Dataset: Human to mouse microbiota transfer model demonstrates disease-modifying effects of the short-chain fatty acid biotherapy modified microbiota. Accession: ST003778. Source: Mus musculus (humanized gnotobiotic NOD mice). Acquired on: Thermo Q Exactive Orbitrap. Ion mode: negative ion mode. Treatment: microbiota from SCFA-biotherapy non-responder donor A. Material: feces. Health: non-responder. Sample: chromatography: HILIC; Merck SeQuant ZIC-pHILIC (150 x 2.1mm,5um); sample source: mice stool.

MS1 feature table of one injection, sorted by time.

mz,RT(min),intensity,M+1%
109.0406,7.44,3.7e5,-
485.3270,7.47,9.1e5,-
515.3283,7.47,4.6e5,-
221.0820,7.47,3.4e5,-
199.1702,7.48,3.8e5,-
293.1758,7.50,2.5e6,20
281.1300,7.50,1.5e6,-
216.0878,7.50,3.8e5,-
605.4050,7.50,3.5e5,-
809.4687,7.51,1.1e6,58
358.1229,7.51,7.6e5,-
323.1247,7.53,1.2e6,45
143.1076,7.53,7.5e5,-
155.0349,7.53,5.0e5,-
385.2338,7.53,4.3e5,-
114.9362,7.54,2.5e6,-
227.2015,7.54,1.6e6,-
487.3055,7.56,1.1e6,-
301.1441,7.56,1.1e6,-
583.2794,7.56,8.5e5,-
277.1561,7.56,7.8e5,-
281.6323,7.56,6.3e5,-
202.0179,7.57,3.1e6,-
621.2668,7.57,2.8e6,-
573.2728,7.57,1.9e6,-
363.0717,7.57,1.5e6,-
409.1901,7.57,1.5e6,-
115.0762,7.57,1.2e6,-
116.9344,7.57,1.2e6,-
125.8997,7.57,1.1e6,-
287.1283,7.57,9.3e5,-
675.3037,7.57,9.2e5,-
353.1955,7.57,8.8e5,-
493.1621,7.57,8.7e5,-
594.2776,7.57,6.3e5,-
237.1245,7.59,3.2e6,-
515.2897,7.59,2.9e6,-
123.9019,7.59,1.8e6,-
407.2075,7.59,1.4e6,-
319.0830,7.59,1.0e6,-
253.0508,7.59,8.3e5,-
513.0694,7.59,8.0e5,-
739.4972,7.60,3.2e6,-
677.4951,7.60,2.7e6,-
637.3083,7.60,2.4e6,-
504.3400,7.60,1.9e6,-
365.2332,7.60,1.5e6,-
364.1037,7.62,2.9e6,-
467.1676,7.62,2.8e6,-
298.1421,7.62,2.6e6,-
337.0391,7.62,2.6e6,-
227.0833,7.62,2.5e6,-
619.2979,7.62,2.4e6,-
271.1292,7.62,2.3e6,-
449.1082,7.62,2.2e6,-
389.1641,7.62,2.0e6,-
225.1134,7.62,2.0e6,-
390.1663,7.62,2.0e6,-
378.0922,7.62,2.0e6,-
403.0973,7.62,1.9e6,-
363.1090,7.62,1.2e6,-
339.1562,7.63,3.2e6,-
338.1245,7.63,3.2e6,-
292.0830,7.63,3.2e6,-
320.1139,7.63,3.2e6,-
348.1091,7.63,3.0e6,-
235.0280,7.63,2.9e6,-
318.0663,7.63,2.8e6,-
280.0594,7.63,2.6e6,-
262.0722,7.63,2.6e6,-
293.0673,7.63,2.6e6,-
182.0460,7.63,2.5e6,-
167.0350,7.63,2.5e6,-
340.1037,7.63,2.4e6,-
207.0666,7.63,2.3e6,-
362.1245,7.63,2.3e6,-
141.0193,7.63,2.3e6,-
314.1242,7.63,2.2e6,-
303.0719,7.63,2.2e6,-
345.0639,7.63,2.2e6,-
450.1391,7.63,2.0e6,-
260.0571,7.63,1.8e6,-
423.1750,7.63,1.8e6,-
265.0718,7.63,1.7e6,-
371.0972,7.63,1.5e6,-
256.0823,7.65,3.3e6,-
248.0574,7.65,3.3e6,-
212.0926,7.65,3.2e6,-
394.1138,7.65,3.2e6,-
297.0974,7.65,3.1e6,-
203.0834,7.65,3.1e6,-
360.1086,7.65,3.0e6,-
266.0672,7.65,3.0e6,-
201.0769,7.65,2.9e6,-
397.1129,7.65,2.8e6,-
279.1352,7.65,2.8e6,-
443.2288,7.65,2.7e6,-
280.1190,7.65,2.6e6,-
361.0925,7.65,2.5e6,-
241.1192,7.65,2.4e6,-
228.0510,7.65,2.4e6,-
354.1194,7.65,2.4e6,-
370.5801,7.65,2.3e6,-
399.1937,7.65,2.3e6,-
352.1041,7.65,2.2e6,-
420.1301,7.65,2.2e6,-
123.0451,7.65,2.1e6,-
342.1172,7.65,2.0e6,-
200.0566,7.65,2.0e6,-
305.0675,7.65,1.9e6,-
318.0981,7.65,1.8e6,-
467.1180,7.65,1.7e6,-
152.0718,7.65,1.5e6,-
304.0831,7.66,3.2e6,-
432.2418,7.66,3.2e6,-
379.2118,7.66,3.2e6,-
283.0820,7.66,3.0e6,-
380.1821,7.66,3.0e6,-
285.1127,7.66,3.0e6,-
342.2648,7.66,3.0e6,-
385.2227,7.66,2.9e6,-
235.0612,7.66,2.9e6,-
323.1619,7.66,2.9e6,-
340.1401,7.66,2.9e6,-
364.1868,7.66,2.8e6,-
316.1877,7.66,2.8e6,-
309.0980,7.66,2.7e6,-
363.1796,7.66,2.7e6,-
284.1132,7.66,2.7e6,-
327.2175,7.66,2.7e6,-
192.0667,7.66,2.7e6,-
350.1719,7.66,2.7e6,-
297.1458,7.66,2.7e6,-
289.1658,7.66,2.6e6,-
274.1299,7.66,2.6e6,-
299.1499,7.66,2.5e6,-
258.0984,7.66,2.5e6,-
349.0929,7.66,2.5e6,-
330.2031,7.66,2.5e6,-
257.1031,7.66,2.4e6,-
153.0558,7.66,2.4e6,-
565.2826,7.66,2.3e6,-
339.0719,7.66,2.3e6,-
171.0662,7.66,2.3e6,-
227.0927,7.66,2.3e6,-
357.1669,7.66,2.2e6,-
268.1190,7.66,2.2e6,-
243.0511,7.66,2.2e6,-
233.0928,7.66,2.2e6,-
259.1188,7.66,2.2e6,-
357.1917,7.66,2.1e6,-
545.1287,7.66,1.9e6,-
351.1086,7.66,1.9e6,-
315.1427,7.66,1.8e6,-
237.0770,7.66,1.7e6,-
399.1682,7.66,1.7e6,-
320.1341,7.66,1.7e6,-
246.0985,7.66,1.7e6,-
382.1144,7.66,1.7e6,-
233.0446,7.66,1.6e6,-
277.0720,7.66,1.5e6,-
279.0521,7.66,1.5e6,-
203.0924,7.66,1.5e6,-
301.2006,7.66,1.5e6,-
200.0928,7.68,3.3e6,-
425.2174,7.68,3.2e6,-
265.1195,7.68,3.0e6,-
215.6176,7.68,2.9e6,-
653.3373,7.68,2.9e6,-
396.1294,7.68,2.7e6,-
154.0510,7.68,2.7e6,-
411.2377,7.68,2.6e6,-
310.1290,7.68,2.6e6,-
267.0870,7.68,2.6e6,-
421.2595,7.68,2.6e6,-
131.0350,7.68,2.6e6,-
285.0975,7.68,2.5e6,-
365.0868,7.68,2.5e6,-
197.0929,7.68,2.4e6,-
182.0823,7.68,2.3e6,-
281.1148,7.68,2.3e6,-
339.1076,7.68,2.3e6,-
368.1344,7.68,2.3e6,-
261.0986,7.68,2.3e6,-
194.0459,7.68,2.3e6,-
221.0932,7.68,2.2e6,-
211.0811,7.68,2.2e6,-
279.0869,7.68,2.1e6,-
231.0876,7.68,2.1e6,-
226.1084,7.68,2.1e6,-
237.0880,7.68,2.0e6,-
251.1034,7.68,1.9e6,-
197.0820,7.68,1.9e6,-
429.1993,7.68,1.8e6,-
351.2177,7.68,1.8e6,-
95.0138,7.68,1.8e6,-
349.2016,7.68,1.8e6,-
345.0980,7.68,1.6e6,-
283.0463,7.68,1.6e6,-
213.0874,7.68,1.6e6,-
